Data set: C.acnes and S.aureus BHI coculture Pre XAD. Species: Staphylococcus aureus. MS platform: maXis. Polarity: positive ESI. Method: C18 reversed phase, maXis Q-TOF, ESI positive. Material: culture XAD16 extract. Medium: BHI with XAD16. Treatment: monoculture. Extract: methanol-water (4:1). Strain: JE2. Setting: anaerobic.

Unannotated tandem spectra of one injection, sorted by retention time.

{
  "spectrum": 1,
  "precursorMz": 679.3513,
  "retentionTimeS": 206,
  "peaks": [[679.3470, 81], [436.2290, 100], [408.2336, 58], [323.1464, 48], [305.1362, 29], [266.1254, 93], [249.0980, 26], [244.1284, 79], [155.0909, 33], [110.0712, 37]]
}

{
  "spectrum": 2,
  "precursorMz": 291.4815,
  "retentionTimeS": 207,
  "peaks": [[251.1487, 6], [240.1335, 7], [228.1160, 8], [227.1133, 62], [209.1031, 20], [156.0756, 14], [143.0807, 18], [129.1018, 48], [120.0821, 7], [110.0718, 100]]
}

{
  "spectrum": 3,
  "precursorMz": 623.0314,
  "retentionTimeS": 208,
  "peaks": [[623.0311, 100], [558.0165, 33], [541.0085, 11], [540.0051, 94], [477.9882, 36], [475.9937, 19], [455.9873, 18], [415.9715, 14], [413.9767, 11], [393.9704, 19]]
}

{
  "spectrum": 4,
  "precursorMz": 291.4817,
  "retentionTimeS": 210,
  "peaks": [[251.1501, 8], [227.1138, 75], [209.1036, 16], [181.1053, 8], [175.1195, 7], [156.0781, 11], [143.0820, 20], [129.1022, 48], [110.0713, 100], [104.0529, 14]]
}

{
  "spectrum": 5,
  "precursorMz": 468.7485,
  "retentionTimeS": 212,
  "peaks": [[453.2563, 13], [260.1240, 44], [242.1133, 29], [204.1059, 9], [203.1024, 100], [197.1032, 11], [157.0993, 9], [155.0814, 50], [129.1025, 19], [127.0866, 30]]
}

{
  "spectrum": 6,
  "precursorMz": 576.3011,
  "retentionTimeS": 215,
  "peaks": [[576.3010, 10], [573.3126, 11], [500.2347, 9], [419.7182, 11], [363.1774, 23], [315.1708, 18], [314.1702, 100], [266.1249, 19], [235.1188, 13], [217.1178, 42]]
}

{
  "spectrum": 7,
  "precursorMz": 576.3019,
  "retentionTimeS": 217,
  "peaks": [[576.3027, 9], [573.3130, 12], [500.2368, 8], [419.7202, 11], [363.1766, 26], [315.1711, 19], [314.1709, 100], [266.1246, 21], [235.1187, 16], [217.1179, 47]]
}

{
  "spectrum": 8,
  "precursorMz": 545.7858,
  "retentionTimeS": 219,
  "peaks": [[545.7839, 15], [373.1709, 27], [366.6919, 16], [311.1817, 9], [260.1234, 59], [242.1130, 21], [204.1049, 10], [203.1019, 100], [155.0810, 34], [127.0866, 20]]
}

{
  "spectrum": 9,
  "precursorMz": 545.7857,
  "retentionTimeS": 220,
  "peaks": [[545.7850, 11], [373.1713, 32], [366.6922, 12], [311.1821, 7], [260.1237, 59], [242.1138, 21], [204.1042, 9], [203.1025, 100], [155.0813, 40], [127.0864, 21]]
}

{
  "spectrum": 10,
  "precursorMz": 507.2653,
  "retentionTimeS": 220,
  "peaks": [[507.2644, 35], [395.2029, 13], [377.1923, 11], [266.1608, 22], [245.1680, 12], [244.1651, 100], [226.1537, 17], [147.1120, 18], [129.1020, 20], [110.0714, 45]]
}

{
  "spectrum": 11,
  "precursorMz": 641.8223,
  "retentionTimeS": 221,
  "peaks": [[641.8206, 19], [573.3138, 9], [485.2391, 11], [397.1643, 14], [380.1707, 15], [363.1768, 10], [315.1733, 17], [314.1706, 100], [269.1062, 18], [217.1177, 30]]
}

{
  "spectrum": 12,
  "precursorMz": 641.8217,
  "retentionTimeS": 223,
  "peaks": [[641.8231, 14], [573.3137, 9], [485.2405, 9], [397.1646, 14], [380.1707, 14], [363.1768, 9], [315.1733, 17], [314.1706, 100], [269.1065, 19], [217.1175, 34]]
}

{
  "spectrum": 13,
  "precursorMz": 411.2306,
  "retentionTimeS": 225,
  "peaks": [[357.2253, 4], [244.1393, 6], [227.1130, 13], [214.1266, 9], [213.1232, 100], [203.1024, 14], [185.1646, 10], [171.1489, 7], [116.0705, 6]]
}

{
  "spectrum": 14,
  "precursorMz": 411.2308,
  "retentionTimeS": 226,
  "peaks": [[244.1308, 8], [227.1116, 6], [214.1265, 13], [213.1228, 100], [203.1022, 6], [197.1024, 7], [187.1072, 11], [171.1484, 8], [155.0809, 6], [116.0703, 6]]
}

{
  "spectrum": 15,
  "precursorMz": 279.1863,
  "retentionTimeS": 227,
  "peaks": [[270.1805, 9], [263.1747, 8], [256.1653, 35], [230.1495, 56], [212.1388, 19], [210.1597, 16], [197.1640, 9], [183.1497, 9], [129.1020, 100], [116.0705, 57]]
}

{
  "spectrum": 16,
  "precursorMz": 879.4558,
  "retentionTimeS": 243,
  "peaks": [[879.4545, 71], [721.3864, 12], [523.2872, 10], [512.2537, 13], [511.2502, 44], [455.2308, 21], [454.2288, 100], [357.1755, 15], [187.1068, 8], [155.0810, 9]]
}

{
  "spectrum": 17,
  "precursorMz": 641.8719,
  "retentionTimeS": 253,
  "peaks": [[473.2419, 8], [472.2392, 33], [355.1605, 8], [329.1816, 5], [245.1316, 11], [244.1288, 100], [227.1037, 4], [226.1183, 17], [173.1279, 6], [147.0764, 10]]
}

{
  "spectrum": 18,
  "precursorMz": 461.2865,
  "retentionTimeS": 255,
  "peaks": [[252.1527, 8], [251.1502, 55], [224.1575, 12], [223.1549, 100], [211.1435, 5], [206.1286, 9], [183.1490, 10], [178.1335, 33], [138.0658, 6], [110.0715, 62]]
}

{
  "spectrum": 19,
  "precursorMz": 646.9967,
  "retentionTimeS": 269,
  "peaks": [[448.2257, 24], [447.2231, 100], [429.2148, 14], [428.2134, 56], [343.1959, 26], [331.1613, 23], [323.1707, 15], [302.1704, 15], [266.1251, 15], [183.1483, 14]]
}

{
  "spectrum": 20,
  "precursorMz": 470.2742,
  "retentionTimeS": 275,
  "peaks": [[467.2709, 9], [410.2506, 15], [390.7288, 4], [342.2019, 11], [254.1509, 4], [230.1575, 11], [229.1541, 100], [183.1479, 6], [155.0816, 13], [127.0863, 8]]
}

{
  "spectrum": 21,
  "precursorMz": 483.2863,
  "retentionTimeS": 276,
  "peaks": [[409.2427, 10], [391.2326, 8], [316.1855, 6], [308.1959, 13], [230.1134, 5], [216.1411, 14], [215.1384, 100], [211.1429, 21], [183.1483, 14], [169.1328, 5]]
}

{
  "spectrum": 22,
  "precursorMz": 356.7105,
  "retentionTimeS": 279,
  "peaks": [[337.1983, 22], [240.1455, 100], [229.1543, 87], [223.1183, 28], [217.1324, 21], [183.1242, 26], [181.0970, 17], [180.0759, 14], [153.1021, 22], [141.1021, 17]]
}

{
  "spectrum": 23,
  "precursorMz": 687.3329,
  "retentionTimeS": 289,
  "peaks": [[647.3024, 6], [534.2186, 12], [441.2515, 7], [440.2490, 26], [343.1966, 5], [288.1186, 10], [230.1572, 13], [229.1542, 100], [217.0814, 18], [212.1025, 16]]
}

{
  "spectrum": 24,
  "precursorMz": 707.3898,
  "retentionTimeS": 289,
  "peaks": [[601.3338, 22], [600.8315, 28], [543.3006, 17], [326.2079, 16], [229.1538, 32], [214.1181, 34], [211.1440, 23], [186.1234, 100], [183.1490, 16], [116.0712, 21]]
}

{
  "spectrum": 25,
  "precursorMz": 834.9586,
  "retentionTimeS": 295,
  "peaks": [[834.9584, 100], [730.3752, 20], [625.3776, 21], [624.8754, 29], [422.1732, 12], [421.1707, 56], [292.1287, 60], [229.1542, 51], [181.0973, 14], [136.0753, 20]]
}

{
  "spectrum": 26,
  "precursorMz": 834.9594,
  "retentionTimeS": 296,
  "peaks": [[834.9604, 100], [730.3757, 22], [625.3779, 22], [624.8764, 30], [617.2900, 14], [421.1703, 64], [292.1281, 75], [229.1542, 72], [181.0962, 17], [136.0753, 21]]
}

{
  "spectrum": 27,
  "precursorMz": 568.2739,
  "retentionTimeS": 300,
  "peaks": [[496.2779, 17], [468.2458, 29], [397.2072, 36], [369.2122, 14], [284.1241, 50], [230.1132, 93], [226.1175, 21], [214.1181, 25], [186.1233, 100], [169.0963, 14]]
}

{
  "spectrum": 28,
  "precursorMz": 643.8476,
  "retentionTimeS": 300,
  "peaks": [[583.3243, 41], [505.2313, 18], [455.2645, 17], [344.1805, 50], [325.1857, 17], [245.1259, 16], [244.1289, 100], [229.1543, 19], [227.1025, 33], [166.0529, 19]]
}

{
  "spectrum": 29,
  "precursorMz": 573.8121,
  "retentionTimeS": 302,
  "peaks": [[475.7480, 16], [475.2464, 53], [474.7455, 100], [426.7206, 13], [426.2184, 30], [425.2114, 8], [344.1823, 13], [227.1034, 8], [199.1442, 17], [171.1487, 35]]
}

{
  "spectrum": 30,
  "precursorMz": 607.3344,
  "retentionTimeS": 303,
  "peaks": [[365.2177, 16], [337.2232, 22], [231.1158, 9], [230.1129, 100], [217.1332, 7], [213.1593, 12], [213.0859, 11], [185.1649, 9], [183.1487, 9], [136.0754, 9]]
}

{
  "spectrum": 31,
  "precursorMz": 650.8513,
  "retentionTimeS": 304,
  "peaks": [[609.3376, 11], [594.3223, 14], [365.2174, 20], [337.2222, 20], [300.1909, 24], [231.1161, 11], [230.1127, 100], [213.0868, 10], [201.1228, 26], [173.1282, 11]]
}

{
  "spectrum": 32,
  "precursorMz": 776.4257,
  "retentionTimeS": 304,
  "peaks": [[726.4213, 13], [725.4176, 32], [707.4088, 12], [626.3510, 11], [584.3259, 9], [583.3235, 27], [331.1600, 10], [246.1159, 10], [245.1129, 100], [230.1132, 11]]
}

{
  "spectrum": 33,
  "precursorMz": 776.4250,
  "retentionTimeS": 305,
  "peaks": [[726.4219, 13], [725.4178, 28], [707.4087, 13], [626.3521, 10], [584.3257, 10], [583.3232, 28], [331.1608, 11], [246.1166, 11], [245.1132, 100], [230.1139, 12]]
}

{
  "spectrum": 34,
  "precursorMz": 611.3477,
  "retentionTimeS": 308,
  "peaks": [[584.3272, 7], [583.3234, 18], [455.2651, 10], [395.2650, 9], [342.1810, 10], [296.1968, 19], [246.1167, 12], [245.1136, 100], [197.1284, 14], [169.1338, 7]]
}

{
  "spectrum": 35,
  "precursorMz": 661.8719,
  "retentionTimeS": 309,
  "peaks": [[583.3262, 15], [496.3130, 14], [397.2428, 14], [383.2283, 22], [320.1612, 18], [246.1169, 13], [245.1132, 100], [244.1290, 16], [230.1130, 12], [229.1545, 35]]
}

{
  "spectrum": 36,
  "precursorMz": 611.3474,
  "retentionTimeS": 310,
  "peaks": [[583.3234, 28], [455.2650, 16], [344.1811, 16], [342.1812, 14], [296.1966, 21], [246.1161, 11], [245.1133, 100], [227.1034, 11], [199.1439, 17], [197.1281, 17]]
}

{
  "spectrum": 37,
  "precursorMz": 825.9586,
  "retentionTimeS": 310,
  "peaks": [[726.4215, 30], [725.4185, 74], [708.4077, 13], [707.4073, 28], [626.3497, 18], [583.3235, 35], [345.1847, 18], [344.1811, 100], [230.1140, 13], [227.1024, 21]]
}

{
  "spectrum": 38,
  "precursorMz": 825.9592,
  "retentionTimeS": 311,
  "peaks": [[726.4198, 24], [725.4173, 66], [707.4074, 25], [626.3502, 18], [583.3218, 34], [345.1833, 18], [344.1805, 100], [331.1600, 13], [230.1129, 13], [227.1022, 22]]
}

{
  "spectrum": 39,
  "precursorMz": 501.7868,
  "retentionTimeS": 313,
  "peaks": [[399.2021, 16], [383.2282, 36], [286.1765, 24], [245.1284, 32], [229.1543, 100], [217.1331, 36], [213.1595, 31], [185.1642, 51], [155.0820, 21], [136.0753, 31]]
}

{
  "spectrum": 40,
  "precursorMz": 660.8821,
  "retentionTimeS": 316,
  "peaks": [[583.3231, 30], [455.2640, 13], [395.2647, 16], [345.1835, 17], [344.1810, 100], [296.1961, 30], [229.1172, 13], [227.1027, 45], [199.1074, 20], [197.1283, 20]]
}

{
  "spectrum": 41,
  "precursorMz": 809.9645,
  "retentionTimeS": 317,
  "peaks": [[459.2585, 5], [361.1946, 23], [360.1913, 100], [263.1389, 16]]
}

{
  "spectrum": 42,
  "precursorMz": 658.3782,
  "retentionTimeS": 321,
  "peaks": [[655.3881, 12], [584.3265, 12], [583.3239, 35], [472.2932, 9], [455.2646, 14], [427.2679, 8], [342.1801, 18], [332.1453, 8], [246.1159, 14], [245.1134, 100]]
}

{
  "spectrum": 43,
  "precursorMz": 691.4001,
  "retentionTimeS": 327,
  "peaks": [[584.3261, 31], [583.3226, 78], [478.2647, 31], [455.2631, 31], [344.1809, 100], [342.1817, 26], [272.1600, 28], [227.1021, 46], [215.1384, 52], [199.1072, 24]]
}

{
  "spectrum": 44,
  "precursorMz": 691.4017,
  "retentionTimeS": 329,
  "peaks": [[583.3228, 60], [478.2648, 47], [455.2647, 25], [421.2442, 33], [393.2499, 37], [344.1809, 74], [272.1597, 54], [227.1026, 40], [215.1390, 100], [199.1074, 25]]
}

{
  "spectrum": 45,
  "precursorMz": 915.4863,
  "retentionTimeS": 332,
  "peaks": [[915.4941, 25], [628.3513, 17], [627.3463, 34], [583.3206, 18], [384.2307, 19], [383.2266, 100], [289.1557, 16], [274.0913, 23], [245.1129, 64], [204.0860, 16]]
}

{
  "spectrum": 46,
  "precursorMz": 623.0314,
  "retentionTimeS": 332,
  "peaks": [[623.0322, 100], [558.0182, 28], [541.0081, 10], [540.0067, 95], [477.9898, 34], [475.9945, 19], [455.9859, 15], [415.9738, 12], [413.9763, 14], [393.9707, 14]]
}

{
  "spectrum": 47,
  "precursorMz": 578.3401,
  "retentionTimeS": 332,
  "peaks": [[576.2975, 15], [474.2749, 16], [473.2732, 60], [342.1844, 17], [326.2057, 18], [229.1534, 22], [228.1328, 17], [200.1384, 100], [155.1193, 17], [120.0799, 22]]
}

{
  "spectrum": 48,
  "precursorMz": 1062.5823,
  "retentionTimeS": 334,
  "peaks": [[853.4868, 43], [852.4835, 92], [848.4496, 35], [639.3542, 30], [638.3506, 100], [620.3426, 20], [537.3041, 25], [519.2913, 21], [409.2460, 27], [215.1381, 31]]
}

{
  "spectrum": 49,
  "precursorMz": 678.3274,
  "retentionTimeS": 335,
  "peaks": [[647.3050, 15], [534.2177, 27], [516.2109, 8], [440.2507, 20], [270.1076, 8], [244.1287, 8], [230.1570, 13], [229.1542, 100], [212.1030, 21], [199.0703, 21]]
}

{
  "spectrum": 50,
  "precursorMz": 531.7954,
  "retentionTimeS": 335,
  "peaks": [[426.2724, 9], [409.2464, 7], [308.2011, 8], [272.1581, 10], [229.1544, 30], [216.1433, 8], [215.1385, 100], [183.1477, 10], [183.1127, 14], [155.0802, 10]]
}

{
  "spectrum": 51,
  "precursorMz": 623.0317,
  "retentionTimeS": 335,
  "peaks": [[623.0308, 97], [558.0156, 34], [541.0097, 13], [540.0051, 100], [477.9887, 47], [475.9926, 21], [455.9859, 21], [415.9724, 14], [413.9758, 12], [393.9693, 23]]
}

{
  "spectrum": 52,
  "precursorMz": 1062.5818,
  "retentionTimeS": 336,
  "peaks": [[853.4847, 36], [852.4817, 94], [848.4468, 30], [639.3494, 46], [638.3516, 100], [620.3421, 30], [537.3005, 37], [409.2419, 31], [344.1823, 31], [229.1552, 37]]
}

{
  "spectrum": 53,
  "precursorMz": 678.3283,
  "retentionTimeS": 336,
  "peaks": [[647.3008, 10], [534.2205, 25], [440.2501, 19], [270.1086, 9], [245.1317, 10], [244.1276, 17], [230.1586, 9], [229.1545, 100], [212.1026, 18], [199.0708, 18]]
}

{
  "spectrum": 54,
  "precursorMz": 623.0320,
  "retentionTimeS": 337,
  "peaks": [[623.0303, 100], [558.0159, 30], [540.0048, 95], [477.9892, 35], [475.9933, 20], [455.9870, 17], [415.9725, 13], [413.9752, 13], [393.9707, 20], [331.9534, 11]]
}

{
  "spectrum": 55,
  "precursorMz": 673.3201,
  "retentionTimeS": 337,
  "peaks": [[267.1340, 23], [245.1325, 10], [244.1297, 100], [227.1035, 7], [183.1471, 4], [147.0768, 14]]
}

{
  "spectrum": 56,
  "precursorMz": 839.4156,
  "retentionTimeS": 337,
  "peaks": [[644.3364, 21], [643.3311, 59], [583.3256, 26], [496.2788, 23], [397.2070, 57], [369.2109, 27], [344.1800, 22], [284.1234, 100], [245.1138, 44], [229.1534, 24]]
}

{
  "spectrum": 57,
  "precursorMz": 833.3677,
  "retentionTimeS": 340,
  "peaks": [[574.2510, 7], [412.1893, 9], [411.1866, 40], [383.1911, 18], [340.1502, 27], [261.1266, 7], [260.1241, 100], [225.1236, 7], [185.0922, 9], [136.0758, 10]]
}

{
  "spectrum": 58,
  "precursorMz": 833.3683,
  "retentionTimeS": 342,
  "peaks": [[411.1870, 47], [383.1909, 21], [340.1493, 43], [326.2052, 11], [261.1231, 10], [260.1230, 100], [245.1163, 12], [229.1527, 13], [185.0923, 12], [136.0758, 11]]
}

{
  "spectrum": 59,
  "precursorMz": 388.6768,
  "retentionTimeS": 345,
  "peaks": [[341.1538, 7], [340.1498, 51], [225.1231, 46], [204.1048, 7], [203.1023, 100], [198.1311, 9], [197.1283, 87], [187.0710, 6], [185.0916, 10], [136.0758, 67]]
}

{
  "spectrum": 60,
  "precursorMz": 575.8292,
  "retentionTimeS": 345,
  "peaks": [[472.2928, 27], [455.2668, 37], [344.1819, 63], [342.1806, 44], [229.1537, 100], [229.1173, 25], [227.1036, 57], [199.1061, 30], [197.1636, 47], [195.1144, 36]]
}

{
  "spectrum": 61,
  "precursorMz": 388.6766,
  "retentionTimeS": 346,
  "peaks": [[341.1533, 9], [340.1505, 51], [312.1548, 6], [225.1234, 46], [203.1025, 100], [198.1313, 8], [197.1282, 90], [185.0922, 10], [159.0764, 6], [136.0753, 72]]
}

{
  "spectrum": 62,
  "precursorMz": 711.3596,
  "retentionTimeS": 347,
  "peaks": [[698.3888, 18], [673.3358, 21], [599.3179, 13], [429.2158, 22], [428.2131, 100], [391.2348, 11], [331.1610, 25], [323.1704, 22], [229.1529, 11], [226.1187, 11]]
}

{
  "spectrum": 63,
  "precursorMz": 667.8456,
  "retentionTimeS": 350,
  "peaks": [[617.3280, 6], [599.3152, 8], [526.2691, 10], [342.1849, 17], [341.1809, 100], [296.1606, 7], [278.1486, 11], [245.1313, 12], [244.1290, 54], [229.1534, 9]]
}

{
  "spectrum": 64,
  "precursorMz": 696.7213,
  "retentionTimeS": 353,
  "peaks": [[638.3491, 10], [584.3284, 9], [583.3225, 33], [474.2769, 8], [473.2759, 26], [455.2646, 14], [342.1816, 15], [246.1147, 12], [245.1130, 100], [201.1234, 16]]
}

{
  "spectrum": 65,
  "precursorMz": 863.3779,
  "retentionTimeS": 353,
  "peaks": [[859.5202, 13], [583.3222, 12], [574.2488, 11], [473.2745, 10], [411.1867, 43], [383.1918, 17], [340.1496, 25], [290.1341, 100], [245.1123, 33], [229.1539, 15]]
}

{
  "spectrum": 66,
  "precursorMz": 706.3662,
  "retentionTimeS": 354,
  "peaks": [[609.3422, 14], [594.3254, 16], [574.2861, 11], [411.2235, 36], [383.2286, 23], [365.2177, 22], [337.2220, 23], [312.1545, 10], [231.1155, 11], [230.1130, 100]]
}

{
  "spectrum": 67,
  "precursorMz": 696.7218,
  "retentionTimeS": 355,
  "peaks": [[584.3316, 12], [583.3233, 36], [473.2776, 11], [455.2656, 12], [342.1790, 18], [267.1349, 11], [245.1128, 100], [244.1294, 10], [229.1543, 23], [217.1184, 16]]
}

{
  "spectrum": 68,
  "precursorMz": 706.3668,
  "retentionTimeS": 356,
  "peaks": [[609.3385, 15], [594.3231, 18], [574.2873, 10], [411.2230, 39], [383.2278, 28], [365.2166, 29], [337.2223, 24], [231.1162, 9], [230.1129, 100], [213.0864, 10]]
}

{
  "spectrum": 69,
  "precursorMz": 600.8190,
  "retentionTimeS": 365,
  "peaks": [[411.2244, 35], [383.2280, 100], [312.1561, 20], [286.1772, 26], [275.1126, 21], [247.1194, 27], [245.1302, 22], [229.1546, 88], [217.1338, 23], [211.1445, 28]]
}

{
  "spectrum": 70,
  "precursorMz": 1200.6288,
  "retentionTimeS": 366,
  "peaks": [[790.4109, 15], [628.3539, 16], [627.3492, 52], [574.2887, 23], [412.2264, 7], [411.2196, 18], [399.2013, 8], [384.2316, 20], [383.2278, 100], [229.1558, 16]]
}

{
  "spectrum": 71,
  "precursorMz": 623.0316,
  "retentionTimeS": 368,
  "peaks": [[623.0312, 100], [558.0173, 33], [541.0113, 12], [540.0052, 92], [477.9882, 35], [475.9953, 20], [455.9872, 19], [415.9718, 13], [413.9755, 12], [393.9693, 18]]
}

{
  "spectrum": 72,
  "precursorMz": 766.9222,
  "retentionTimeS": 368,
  "peaks": [[607.3436, 40], [584.3273, 22], [583.3229, 71], [509.2781, 33], [508.2755, 100], [480.2812, 26], [409.2079, 75], [381.2130, 29], [344.1809, 96], [227.1021, 28]]
}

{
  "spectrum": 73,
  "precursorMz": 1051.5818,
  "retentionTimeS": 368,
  "peaks": [[1051.5841, 19], [828.4352, 45], [827.4300, 95], [807.4750, 18], [584.3268, 38], [583.3243, 100], [455.2639, 39], [342.1796, 18], [245.1134, 61], [225.1591, 15]]
}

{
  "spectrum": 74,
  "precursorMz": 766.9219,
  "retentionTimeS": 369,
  "peaks": [[607.3455, 39], [584.3262, 25], [583.3234, 72], [509.2789, 29], [508.2755, 98], [409.2075, 82], [381.2117, 33], [344.1811, 100], [227.1028, 23], [169.1337, 21]]
}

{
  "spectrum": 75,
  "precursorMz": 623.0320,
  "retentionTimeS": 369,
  "peaks": [[623.0314, 95], [558.0168, 32], [541.0106, 13], [540.0054, 100], [477.9896, 38], [475.9917, 23], [455.9858, 19], [415.9742, 13], [413.9754, 12], [393.9697, 21]]
}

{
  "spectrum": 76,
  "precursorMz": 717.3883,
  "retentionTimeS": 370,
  "peaks": [[607.3422, 12], [584.3269, 14], [583.3212, 38], [508.2766, 46], [480.2835, 12], [455.2643, 13], [409.2083, 42], [381.2131, 18], [246.1177, 11], [245.1127, 100]]
}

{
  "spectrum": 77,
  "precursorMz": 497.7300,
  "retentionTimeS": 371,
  "peaks": [[359.1195, 35], [279.1345, 17], [261.1216, 14], [260.0896, 22], [248.0860, 25], [244.0925, 31], [233.1271, 62], [229.1523, 42], [136.0754, 42], [116.0710, 100]]
}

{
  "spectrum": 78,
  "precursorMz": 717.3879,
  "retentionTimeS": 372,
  "peaks": [[607.3425, 14], [584.3248, 16], [583.3228, 43], [509.2785, 14], [508.2754, 44], [455.2650, 12], [409.2075, 45], [381.2120, 20], [245.1125, 100], [169.1328, 13]]
}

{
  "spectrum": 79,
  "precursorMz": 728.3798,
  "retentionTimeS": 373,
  "peaks": [[629.3227, 18], [583.3205, 19], [509.2753, 18], [508.2752, 78], [410.2119, 21], [409.2074, 67], [381.2103, 26], [245.1130, 100], [229.1527, 38], [169.1334, 21]]
}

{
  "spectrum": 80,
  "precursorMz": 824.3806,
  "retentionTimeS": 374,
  "peaks": [[647.3018, 14], [562.2128, 32], [534.2204, 22], [492.1808, 13], [491.1772, 55], [473.1647, 18], [441.2514, 16], [440.2489, 46], [229.1544, 100], [212.1034, 20]]
}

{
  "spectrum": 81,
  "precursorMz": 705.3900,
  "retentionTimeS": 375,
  "peaks": [[584.3259, 10], [583.3241, 17], [440.2510, 11], [411.1887, 11], [342.1837, 12], [254.1506, 15], [245.1128, 100], [244.1272, 31], [229.1558, 28], [226.1538, 17]]
}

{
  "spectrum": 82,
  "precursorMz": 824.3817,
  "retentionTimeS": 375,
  "peaks": [[562.2134, 37], [534.2190, 19], [492.1820, 15], [491.1770, 65], [473.1673, 18], [441.2504, 15], [440.2508, 51], [230.1571, 14], [229.1543, 100], [212.1037, 22]]
}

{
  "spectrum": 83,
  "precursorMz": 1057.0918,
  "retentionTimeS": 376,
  "peaks": [[828.4343, 14], [827.4289, 26], [584.3283, 17], [583.3214, 22], [455.2681, 8], [373.1687, 10], [356.1396, 7], [254.1518, 6], [246.1164, 12], [245.1133, 100]]
}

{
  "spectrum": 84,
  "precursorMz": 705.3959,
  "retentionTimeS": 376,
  "peaks": [[583.3186, 19], [440.2515, 19], [342.1778, 15], [254.1511, 9], [245.1128, 100], [244.1269, 17], [229.1541, 53], [226.1540, 16], [215.1404, 9], [212.1005, 11]]
}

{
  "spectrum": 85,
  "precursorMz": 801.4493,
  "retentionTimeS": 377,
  "peaks": [[799.4955, 11], [452.1779, 7], [412.1832, 9], [361.1954, 15], [360.1920, 100], [344.1837, 8], [263.1385, 17], [245.1134, 9], [229.1515, 9], [215.1390, 6]]
}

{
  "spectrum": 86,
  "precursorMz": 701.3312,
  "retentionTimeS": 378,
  "peaks": [[534.2198, 21], [440.2495, 25], [316.1130, 33], [288.1184, 12], [245.0769, 25], [244.1295, 13], [230.1552, 15], [229.1543, 100], [227.0649, 12], [212.1044, 19]]
}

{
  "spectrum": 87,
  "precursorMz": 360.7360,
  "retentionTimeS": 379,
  "peaks": [[359.2036, 9], [282.2227, 10], [281.2206, 62], [254.2339, 12], [253.2270, 100], [244.1276, 21], [169.1330, 12], [154.1627, 13], [147.0778, 13], [140.1416, 42]]
}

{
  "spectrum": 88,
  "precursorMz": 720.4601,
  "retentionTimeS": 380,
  "peaks": [[583.3224, 30], [344.1800, 35], [342.1804, 25], [281.2209, 54], [253.2283, 37], [245.1233, 25], [244.1295, 100], [229.1571, 44], [227.1038, 33], [133.0857, 20]]
}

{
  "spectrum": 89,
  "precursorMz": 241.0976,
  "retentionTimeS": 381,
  "peaks": [[241.0962, 20], [223.0836, 53], [212.0865, 16], [211.0859, 100], [206.0904, 10], [193.0727, 10], [186.0679, 11], [185.0706, 65], [168.0641, 8], [167.0590, 34]]
}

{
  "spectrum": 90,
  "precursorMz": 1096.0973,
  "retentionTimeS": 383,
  "peaks": [[927.5131, 16], [926.5060, 18], [638.3504, 13], [584.3275, 13], [583.3245, 21], [472.2390, 19], [345.1876, 26], [344.1819, 100], [245.1141, 24], [229.1549, 17]]
}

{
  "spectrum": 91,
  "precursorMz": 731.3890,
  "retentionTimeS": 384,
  "peaks": [[584.3209, 17], [583.3290, 39], [536.2763, 27], [437.2038, 25], [409.2069, 16], [406.1934, 29], [384.2141, 20], [344.1828, 16], [245.1132, 100], [229.1546, 33]]
}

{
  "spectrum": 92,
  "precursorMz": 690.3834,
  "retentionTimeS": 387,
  "peaks": [[638.3471, 18], [583.3204, 37], [455.2626, 17], [406.1944, 26], [342.1797, 20], [245.1131, 100], [229.1548, 67], [227.0657, 17], [212.1026, 14], [133.0865, 19]]
}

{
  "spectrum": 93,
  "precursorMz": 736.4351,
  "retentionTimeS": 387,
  "peaks": [[408.2033, 5], [407.1970, 20], [406.1948, 100], [307.1251, 11], [229.1550, 4], [133.0843, 4]]
}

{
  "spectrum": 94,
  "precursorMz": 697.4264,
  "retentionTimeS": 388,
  "peaks": [[474.2760, 28], [473.2750, 100], [406.1967, 9], [376.2246, 7], [342.1806, 6], [245.1156, 13], [244.1266, 8], [229.1534, 18], [225.1583, 12], [177.1098, 9]]
}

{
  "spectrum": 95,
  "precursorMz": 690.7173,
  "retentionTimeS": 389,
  "peaks": [[638.3459, 17], [584.3229, 16], [583.3290, 41], [406.1945, 35], [326.2052, 18], [245.1138, 100], [230.1126, 20], [229.1545, 81], [177.1120, 34], [133.0855, 34]]
}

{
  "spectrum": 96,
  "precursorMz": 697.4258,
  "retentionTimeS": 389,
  "peaks": [[474.2786, 25], [473.2745, 100], [376.2207, 8], [342.1792, 7], [326.2057, 10], [245.1178, 15], [244.1281, 9], [229.1532, 38], [177.1107, 8], [133.0871, 15]]
}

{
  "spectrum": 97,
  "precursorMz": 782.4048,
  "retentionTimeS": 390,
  "peaks": [[782.4058, 100], [765.3550, 5], [654.3481, 13], [344.1780, 4], [245.1125, 8], [244.1278, 7], [229.1546, 11], [197.1279, 4], [155.0805, 4], [133.0853, 7]]
}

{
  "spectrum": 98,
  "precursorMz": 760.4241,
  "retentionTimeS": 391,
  "peaks": [[517.2982, 11], [418.2292, 10], [344.1786, 13], [321.1800, 30], [293.1867, 50], [265.1941, 9], [245.1285, 10], [244.1291, 100], [229.1544, 17], [227.1008, 13]]
}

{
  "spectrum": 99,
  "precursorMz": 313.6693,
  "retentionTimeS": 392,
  "peaks": [[302.1269, 5], [301.1300, 15], [274.1382, 15], [273.1331, 100], [217.0736, 4], [207.0576, 6], [206.0552, 35], [183.1487, 4], [178.0618, 9], [116.0696, 12]]
}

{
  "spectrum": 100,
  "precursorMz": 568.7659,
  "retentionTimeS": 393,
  "peaks": [[397.2064, 24], [369.2143, 17], [312.1551, 31], [284.1261, 67], [230.1150, 18], [214.1182, 20], [201.1235, 44], [186.1233, 100], [177.1111, 21], [133.0854, 27]]
}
